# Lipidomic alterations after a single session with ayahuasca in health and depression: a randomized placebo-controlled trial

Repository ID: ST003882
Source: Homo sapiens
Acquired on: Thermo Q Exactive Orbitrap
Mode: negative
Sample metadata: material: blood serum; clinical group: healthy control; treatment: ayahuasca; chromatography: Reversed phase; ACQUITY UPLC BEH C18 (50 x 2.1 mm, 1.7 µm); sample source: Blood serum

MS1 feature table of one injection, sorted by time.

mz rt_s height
376.8914 40 1.1e5
256.9580 40 8.5e4
381.0089 40 7.6e4
274.0486 41 2.4e5
534.8206 41 9.0e4
181.0141 41 8.5e4
141.0110 42 2.4e5
396.9307 42 2.3e5
414.8870 42 2.1e5
178.0272 42 1.9e5
148.9701 42 1.1e5
339.2903 42 8.7e4
550.1069 42 7.9e4
241.0567 42 7.5e4
336.9642 43 1.5e5
276.9430 43 1.1e5
191.1077 43 8.0e4
350.8498 43 1.2e5
140.9129 43 1.2e5
125.0431 43 1.0e5
549.1037 44 3.3e5
165.0054 44 2.4e5
192.9468 44 2.4e5
169.8338 45 3.7e5
140.9865 45 3.5e5
255.0876 45 3.1e5
279.9179 45 3.0e5
330.9420 45 2.9e5
173.0090 45 2.6e5
332.9422 45 2.5e5
148.9525 45 2.4e5
181.0004 45 2.2e5
209.9488 45 2.2e5
191.0198 45 2.2e5
171.8316 45 2.2e5
200.9865 45 1.9e5
194.9556 45 1.6e5
175.0610 45 1.3e5
313.1296 45 1.2e5
146.9598 45 1.1e5
